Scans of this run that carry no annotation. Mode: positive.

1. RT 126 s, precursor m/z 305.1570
77.0355 8
83.0113 7
94.0365 8
121.0406 6
122.0329 9
123.0341 6
137.0602 42
138.0597 18
146.0591 7
159.0858 6
180.0416 7
188.0687 8
202.1407 7
226.0573 8
233.0692 7
238.8999 8
243.0019 7
255.9346 7
262.0751 9
263.0738 5
272.1052 11
279.0840 7
288.1387 7
305.1566 100

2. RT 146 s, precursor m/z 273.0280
77.9858 4
80.0490 12
85.0505 4
92.0483 34
93.0518 7
96.0503 4
108.0444 100
108.0882 5
109.0476 10
110.0590 16
116.0295 7
118.0209 6
138.0586 4
146.0721 5
153.0827 4
156.0117 32
157.0137 11
165.0894 5
204.0792 5
210.1838 5
215.0797 4

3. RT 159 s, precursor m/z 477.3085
78.0333 64
89.0603 93
94.0636 60
99.0434 59
110.0369 52
119.0985 62
129.0521 53
133.0849 100
137.0263 60
137.0597 62
139.0549 55
145.0500 53
152.0741 69
167.0732 60
169.0559 55
176.0770 53
177.1126 79
181.0492 55
207.0242 59
217.0673 57
217.1201 53
223.1296 53
229.1655 62
240.1514 53
245.0708 53
261.1251 53
265.1015 57
267.0440 60
267.1541 97
285.0575 52
291.1213 60
297.1168 66
327.0843 98
333.1520 55
459.2769 90
475.3343 57

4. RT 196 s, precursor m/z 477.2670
86.9749 1
96.0556 1
111.0339 1
135.0796 1
151.0369 4
165.1250 1
175.1057 1
177.1158 1
178.0563 1
195.0825 1
196.0795 1
211.0774 2
213.0851 2
219.0697 2
223.0751 2
237.0905 4
238.0917 2
239.0937 2
241.0858 1
258.1022 1
261.1305 2
265.1415 1
267.0763 1
267.1528 2
275.2216 1
277.1096 1
279.1360 6
297.1468 3
298.1503 2
334.9788 1
345.1398 1
381.2085 1
425.1902 1
435.2231 11
436.2212 2
477.2661 100

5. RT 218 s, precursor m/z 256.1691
93.0696 9
105.0690 9
107.0513 10
133.0667 16
151.0528 8
152.0630 39
153.0644 7
155.0669 13
161.0623 6
165.0700 31
166.0750 39
167.0860 100
168.0849 15
169.0947 8
179.0384 9
180.8281 8
202.0218 8
212.1951 9
217.9924 10
221.0521 8
222.9937 10

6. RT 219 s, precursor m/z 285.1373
77.0407 7
79.0517 7
81.0687 9
95.0853 10
107.0263 6
107.0484 100
108.0534 7
116.0646 7
121.0406 8
126.0428 7
133.0583 6
137.0239 7
147.0840 8
148.0821 7
163.0195 6
167.0708 7
172.0571 8
176.9951 7
181.1175 7
184.1775 7
187.1133 8
195.0882 13
207.0574 5
214.0936 7
217.1142 7
221.1232 7
242.9895 7
265.1436 7
267.1090 7

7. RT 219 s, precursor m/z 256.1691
77.0390 6
106.9627 6
115.0584 5
121.0669 5
138.9868 6
152.0633 35
153.0667 4
160.9904 6
165.0688 42
166.0755 21
167.0842 100
167.1582 6
168.0865 7
170.0699 7
191.0263 7
191.0704 5
212.0414 5
217.0526 7
233.1544 6
235.0832 6

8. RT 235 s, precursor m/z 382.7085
99.0454 45
109.0489 51
111.0796 46
131.0665 46
149.0927 50
153.0875 88
159.1185 50
163.0365 47
164.0623 45
170.0309 49
171.0612 81
177.1075 100
191.1061 59
195.0520 49
196.0908 49
204.1048 47
221.1439 65
223.1325 55
224.1302 47
228.1129 46
229.1035 53
231.1033 46
235.0923 46
251.1339 47
255.1356 50
272.1611 49
277.1810 47
279.1007 46
295.0589 53
321.1150 50
324.1483 50
331.1746 53
347.2484 47
355.1621 55
375.1902 46
382.7053 59

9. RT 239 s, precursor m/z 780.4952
89.0590 24
90.0626 12
95.0803 8
129.0996 8
131.0741 13
133.0854 100
134.0898 8
139.0408 8
151.0346 8
153.0506 8
167.0716 10
177.1139 20
220.1058 8
221.1347 11
233.0632 8
236.0797 10
263.1208 8
265.1612 13
297.0773 8
327.1167 8
330.0985 8
341.1010 10
341.1635 8
399.2247 8
424.9526 8
449.2237 12
483.7945 9
486.2110 11
574.1849 9
581.5428 8
629.2733 8
717.2121 8
740.6154 8
763.4632 12
778.3638 8
780.4938 26

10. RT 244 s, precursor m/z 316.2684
155.1428 14
212.2004 100
213.2033 15

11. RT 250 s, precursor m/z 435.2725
98.0687 7
101.0973 7
124.0432 6
134.1071 6
135.1122 6
161.0638 7
163.1149 6
167.0721 7
181.0506 9
191.0791 6
191.1128 7
191.1916 6
192.1013 8
221.0641 6
223.1059 6
227.1322 7
229.1157 6
241.1090 6
245.1287 6
251.1246 6
252.1335 9
253.1072 11
273.1478 6
289.9333 6
308.1835 6
321.1758 6
335.1781 7
347.2181 6
351.1821 7
362.3002 6
381.1662 6
393.1838 6
417.2261 9
417.2615 10
433.2514 14
435.2698 100

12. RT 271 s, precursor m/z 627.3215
89.0525 2
123.1146 2
134.0195 2
134.0863 2
149.0952 3
152.0397 2
153.0211 2
155.1420 2
161.0688 3
164.0777 2
183.0981 2
187.0698 3
191.0691 2
199.1535 2
209.0865 2
212.0936 2
216.1323 2
243.1231 2
259.1226 2
263.0982 2
329.2090 2
402.1106 2
413.2240 2
425.2112 2
457.7381 2
472.3085 2
473.2871 2
489.2676 2
553.3010 2
597.6055 2
607.3094 2
617.0886 2
624.0243 3
625.3260 4
625.3604 4
627.3188 100

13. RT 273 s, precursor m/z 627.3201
111.0839 5
119.0517 5
124.0565 5
140.0665 5
145.0645 6
147.0452 5
151.0469 8
160.0469 6
167.0600 8
169.0336 7
171.0986 6
173.0932 5
175.1112 5
181.0548 9
188.1200 6
189.1155 5
194.1160 6
195.0316 7
195.0499 6
195.1022 5
197.0486 6
244.1116 5
253.0660 5
256.2280 5
265.1437 5
293.0818 5
323.1883 5
335.2162 5
398.6878 6
424.2633 5
426.1358 5
459.0088 6
593.3633 6
624.0353 9
625.0350 8
627.3213 100

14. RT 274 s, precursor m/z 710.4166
89.0587 36
117.0924 14
119.0117 12
119.0535 21
133.0860 56
137.0627 15
145.0706 22
147.0470 27
149.0441 32
151.0218 10
159.1009 33
163.0773 24
167.0561 100
168.0568 31
169.0341 29
171.0322 12
177.0415 14
177.1113 23
184.0722 19
189.0939 24
193.0741 18
195.0490 19
207.1046 35
221.1369 14
233.1152 24
237.0992 13
251.1312 27
252.1313 13
281.1216 13
283.1276 11
295.1541 14
353.2151 14
383.2101 12
429.6537 11
559.3100 12
710.4152 25

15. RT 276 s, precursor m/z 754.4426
89.0585 15
119.0489 14
133.0140 9
133.0853 33
140.0736 10
149.0484 17
150.0500 11
151.0263 9
153.0300 11
163.0772 31
167.0080 11
167.0542 100
168.0538 12
169.0338 24
177.0493 9
177.1109 30
184.0727 12
189.0956 18
193.0715 12
195.0501 22
196.0502 14
207.1051 31
237.0978 14
251.1262 10
281.1260 19
353.1741 9
395.1964 10
437.2534 9
455.1770 11
495.8354 11
511.2790 11
618.3163 11
645.3787 14
731.3880 10
751.4278 12
754.4389 18

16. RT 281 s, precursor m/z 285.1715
84.9972 5
95.0823 5
97.0302 6
105.1049 6
117.0759 6
147.1201 6
166.0144 5
181.0506 5
186.0879 5
192.0683 5
197.1241 5
211.0683 5
221.1204 5
226.2166 100
227.2200 14
231.0551 5
235.0620 6
236.2297 5
245.0647 10
257.1150 6
270.2401 12
271.2553 6
283.1443 5

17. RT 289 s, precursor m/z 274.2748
88.0751 6
106.0882 4
120.1038 4
121.1042 5
123.0846 5
132.9703 5
185.0542 5
198.1846 100
199.1875 8
212.2377 6
217.1612 5
256.2615 6
257.2713 7
274.2737 18

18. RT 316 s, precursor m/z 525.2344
91.0556 4
95.0841 6
99.0829 4
105.0701 5
109.0987 4
119.0861 7
125.0809 4
125.0961 6
137.0985 4
141.0916 4
143.1089 4
145.0907 4
147.1210 6
155.0923 4
163.0740 4
163.0944 4
167.0525 6
167.1079 8
172.1119 4
175.0952 5
175.1216 4
185.1302 4
189.1126 4
205.1159 4
215.0941 5
223.0640 5
225.0394 5
263.1594 4
277.1643 4
319.1124 4
347.2037 4
364.1512 4
385.2225 5
489.3905 4
504.3003 5
525.2327 100

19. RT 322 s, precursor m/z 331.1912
105.0336 46
106.0375 9
149.0599 100
150.0630 10
268.2632 17
269.2633 6

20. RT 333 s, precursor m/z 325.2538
95.0861 34
97.0693 38
111.0775 43
119.0854 33
125.0632 31
133.0598 32
139.0336 38
139.0770 27
155.0898 42
184.1234 31
197.1463 36
209.1144 69
226.2129 45
280.1712 24
323.2703 34
325.2527 100

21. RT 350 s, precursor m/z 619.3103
89.0584 2
118.0836 2
125.0955 2
125.9910 3
133.0847 3
175.0929 2
189.1107 3
213.1151 2
258.2816 7
269.9395 3
289.9414 2
290.9277 2
291.9359 3
331.9508 5
333.9485 3
383.2078 3
393.9682 10
397.2187 3
411.9879 2
413.9794 4
415.2379 2
415.9730 7
455.9868 5
457.9828 2
475.9944 6
476.9987 2
477.9912 12
499.3620 5
500.3636 3
539.3550 3
540.0069 29
558.0172 6
559.0355 3
602.0158 3
617.2858 2
619.3102 100

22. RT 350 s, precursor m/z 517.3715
85.1019 4
89.0579 5
95.0357 5
97.0660 5
102.0647 6
119.0834 4
125.0010 5
125.0945 9
133.0835 4
135.1030 6
143.0876 5
147.1067 5
153.0926 5
161.0663 5
167.0616 5
178.0406 4
181.0927 6
184.0739 20
195.0466 4
201.1228 5
209.1170 4
227.1988 6
229.1278 5
258.2787 100
259.2820 25
277.1426 6
319.2752 5
349.1996 5
355.1266 5
383.2063 5
405.2196 4
483.2867 4
515.2637 8
515.3729 5
515.7575 10
517.3688 81

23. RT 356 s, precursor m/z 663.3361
125.0955 1
133.0850 3
153.1270 1
159.1123 1
167.0912 1
175.1138 1
214.0557 1
222.1460 1
226.0872 1
227.2074 1
242.1273 1
247.2203 1
251.1876 1
287.1897 1
293.1483 1
293.2159 1
295.2169 1
309.2823 2
311.2323 1
313.1782 1
328.1619 1
423.2546 1
439.2458 1
475.2255 1
520.1288 1
543.3874 6
544.3939 2
561.3896 4
562.3972 4
563.4003 3
564.4035 2
583.3755 1
584.3216 1
595.8687 1
660.4551 1
663.3354 100

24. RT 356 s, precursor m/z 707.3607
107.0884 2
108.0902 1
111.1225 1
127.1067 1
133.0846 3
139.0783 2
152.1207 1
177.1105 2
184.0743 1
207.0944 1
258.2805 1
273.1589 1
299.2263 1
309.2846 2
311.0848 1
332.2256 1
346.2101 1
355.2889 1
365.2360 2
373.2220 1
379.3409 1
429.3196 1
431.2400 1
435.2400 1
453.2965 1
587.4133 2
588.4214 1
605.4238 8
606.4258 6
607.4293 8
609.3806 1
704.4031 1
704.4658 1
705.4179 1
705.4549 1
707.3613 100

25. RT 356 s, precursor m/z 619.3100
97.1016 2
107.0842 3
125.0974 2
133.0879 3
142.9375 2
172.1042 2
177.1125 2
189.1104 4
191.1061 2
217.1471 2
227.1277 4
248.9788 2
265.1049 2
277.2152 2
289.9478 2
331.9524 4
336.9536 2
351.9643 3
373.9687 2
393.9703 6
413.9760 2
414.9664 2
415.9762 4
431.2773 2
455.9879 4
475.9918 3
477.9864 8
499.3612 7
500.3662 2
515.3574 2
540.0069 17
558.0130 8
585.3643 2
602.0303 2
616.3480 2
619.3093 100

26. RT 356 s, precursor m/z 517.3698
87.0436 5
91.0594 5
111.0460 6
118.0727 6
119.0842 8
121.0641 6
124.0741 11
133.0835 9
135.0797 7
135.1159 5
147.0820 5
153.0900 8
177.1138 8
184.0745 11
185.1003 6
187.1406 6
210.1144 6
221.1291 5
223.1147 5
227.1245 8
233.1884 14
245.1362 7
251.0803 11
258.2796 83
258.3232 6
259.2829 17
277.2172 13
281.2440 6
451.2448 7
454.2934 6
468.2981 13
481.2599 6
495.2523 6
515.3163 12
515.3728 10
517.3711 100

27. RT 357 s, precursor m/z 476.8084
89.0584 21
119.0859 22
121.0643 52
133.0884 24
147.0777 24
163.0715 25
177.1127 37
233.0712 26
233.1915 33
257.1402 21
277.2137 42
278.2278 23
283.2605 63
288.1473 23
331.1718 30
350.1824 24
363.1756 34
391.1844 27
399.3019 22
407.2025 100
408.2074 35
419.2326 43
437.2350 21
451.2300 64
474.3466 58
475.2735 98

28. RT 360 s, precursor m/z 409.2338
91.0540 43
208.1352 4
233.1874 5
300.1938 13
320.2586 100
387.2204 7
406.2667 7
407.2665 8
409.2352 9

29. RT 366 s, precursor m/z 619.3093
121.0665 3
133.0873 2
163.1106 1
165.0904 3
177.1116 2
211.1329 1
221.1509 1
227.1268 2
233.1913 4
234.1950 2
277.1592 1
277.2170 6
291.9362 1
309.2801 4
329.9637 2
331.9501 3
349.9629 1
351.9615 2
352.9471 1
373.9660 2
393.9671 3
395.9676 1
413.9734 2
415.9723 2
455.9888 2
475.9926 3
477.9900 4
499.3609 4
500.3670 3
539.3577 1
540.0061 13
540.0850 2
558.0190 4
603.4052 2
617.3644 1
619.3090 100

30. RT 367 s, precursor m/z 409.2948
85.0651 4
91.0536 36
100.0766 4
107.0410 4
107.0822 4
111.0062 5
116.1054 4
121.0406 5
121.0632 7
137.0146 5
149.1389 5
163.1148 4
177.0879 4
205.0904 4
208.1330 5
228.1280 4
233.1848 4
244.1675 5
263.1660 4
293.1498 5
293.2146 6
296.0381 4
300.1962 18
311.2574 9
312.2548 5
315.2185 4
319.7980 4
320.2595 100
321.2629 6
355.6858 4
389.2427 4

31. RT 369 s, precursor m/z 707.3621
94.0307 1
99.0968 1
133.0862 6
144.0826 1
145.1195 1
149.0969 2
149.1292 2
175.0953 2
177.1122 2
184.0694 2
215.1279 2
217.1295 2
227.1223 2
242.2864 1
247.1013 1
277.2156 3
303.2286 1
309.2778 4
397.2301 2
413.1898 4
425.1591 2
453.3346 1
459.2873 1
466.3590 1
507.3102 1
587.4110 4
588.4092 2
589.4208 1
605.4211 4
606.4297 10
607.4258 9
608.4203 1
703.4267 4
704.4245 15
705.4229 6
707.3607 100

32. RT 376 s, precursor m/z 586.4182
89.0622 12
115.0798 10
121.1024 16
124.9853 11
133.0844 13
134.0887 13
135.1145 11
142.9376 15
170.0439 12
175.1323 10
177.1149 15
188.1040 10
189.1136 12
214.1403 10
218.1189 10
221.0492 10
221.1307 14
222.1408 10
225.0451 18
227.1273 15
227.2007 28
235.2084 10
245.1098 10
255.2293 18
293.2079 14
309.2789 100
310.2781 30
311.2796 16
349.1808 12
354.1926 10
409.2744 10
414.3096 14
437.2376 12
469.2906 12
481.2563 14
509.3315 10

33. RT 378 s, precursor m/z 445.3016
119.0877 4
283.2625 4
369.2992 6
443.2969 100
445.3030 11

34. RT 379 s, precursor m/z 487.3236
79.0534 3
87.0455 5
89.0563 4
93.0696 4
94.0945 4
95.0939 3
104.0426 3
109.1030 4
121.0998 3
123.1200 3
133.0862 11
135.1168 4
137.0589 4
142.0770 4
151.1154 3
167.0985 4
167.1401 3
171.1025 3
171.1207 4
187.1216 3
189.1675 4
193.1101 3
195.1022 4
196.1243 3
217.1446 5
271.2290 5
283.2660 5
309.2756 7
391.3357 6
469.1458 3
469.2796 4
481.2530 5
485.2897 4
485.3370 4
485.7939 5
487.3241 100

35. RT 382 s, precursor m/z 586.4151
64.0830 30
93.0677 31
111.0797 35
121.0638 53
123.0782 35
131.0688 34
133.0886 95
139.1160 35
147.0820 32
161.1042 33
189.0651 46
189.1089 41
209.0766 36
227.1243 62
247.2043 44
255.1771 35
265.2150 32
267.1691 49
269.1602 34
270.2591 32
272.1941 34
273.2103 35
285.2089 45
287.2978 32
291.2310 57
309.2913 100
316.0642 32
319.2253 44
325.2716 61
361.6826 33
385.2477 31
415.2287 33
447.2569 44
469.3509 38
571.2656 32
583.3813 37

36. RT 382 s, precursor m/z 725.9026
89.0584 30
115.0750 7
119.0519 25
131.0690 9
133.0860 100
145.0676 14
147.0468 23
159.1012 7
163.0789 21
165.0575 6
166.0889 8
177.1105 59
188.1014 11
189.0941 27
205.1258 8
207.1048 31
210.1141 8
221.1383 14
223.0643 21
225.0443 16
227.1282 8
232.1312 8
251.1292 16
283.1735 17
427.2125 6
657.3088 7
701.3412 11
722.3848 10
723.3816 9
723.4205 6
723.4655 10

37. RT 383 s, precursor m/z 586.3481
97.1028 42
98.1062 78
99.0771 44
107.0678 46
125.0974 56
133.0834 91
159.1060 42
165.0908 81
180.1139 48
192.0351 54
205.1898 51
227.1338 62
229.2303 53
230.1357 43
239.1063 47
255.2337 100
265.0950 52
291.2317 81
316.1598 44
323.2491 47
345.2216 42
351.2605 49
357.2049 49
361.2321 51
399.2463 61
439.3420 54
469.3378 73
477.2379 42
485.3288 42
501.3734 54
502.3808 99
503.3353 52
503.3815 58
504.3232 43
583.2756 62
584.3456 49

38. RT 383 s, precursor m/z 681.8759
89.0586 34
117.0730 7
119.0515 35
131.0695 14
133.0857 100
134.0892 8
144.0742 7
145.0674 16
147.0466 25
148.0470 8
163.0783 26
166.0885 10
175.0993 8
177.1127 62
189.0936 20
205.1241 11
207.1046 34
221.1404 22
223.0634 18
225.0424 19
251.1311 25
283.1745 19
295.1569 8
299.0621 8
331.1709 9
375.1989 8
613.2896 8
678.3538 14
679.3583 16

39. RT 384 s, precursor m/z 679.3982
87.0424 7
89.0593 18
115.0755 11
119.0521 27
131.0728 6
133.0854 36
144.0755 5
145.0668 19
147.0455 18
149.0517 5
159.1016 8
160.1003 6
163.0785 19
167.0574 6
175.0989 6
177.1118 17
189.0938 9
207.1048 19
221.1403 8
223.0647 12
225.0433 11
233.1187 6
239.1483 7
247.2076 6
249.0786 6
251.1315 13
283.1740 7
287.1465 7
291.2290 7
299.0592 6
557.4043 7
558.4051 6
676.4602 6
677.3512 100

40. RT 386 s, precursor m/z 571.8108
89.0587 56
119.0510 33
121.0293 24
133.0861 100
145.0671 28
147.0456 82
159.1009 20
163.0788 57
165.0574 23
177.1124 70
189.0928 37
207.1046 54
223.0671 20
225.0420 85
227.2008 41
251.1268 19
286.3075 41
287.3145 19
299.0599 37
489.3678 20
525.2313 21
569.2549 19

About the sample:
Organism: Homo sapiens
Instrument: maXis
Preparation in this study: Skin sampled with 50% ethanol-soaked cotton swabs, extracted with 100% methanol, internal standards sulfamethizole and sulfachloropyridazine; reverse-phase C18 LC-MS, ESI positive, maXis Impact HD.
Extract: methanol 100%
Time: clinic visit
Method: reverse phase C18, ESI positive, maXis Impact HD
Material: hand skin swab
Treatment: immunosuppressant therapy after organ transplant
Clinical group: transplant recipients, chronic illness
Side: Right
Data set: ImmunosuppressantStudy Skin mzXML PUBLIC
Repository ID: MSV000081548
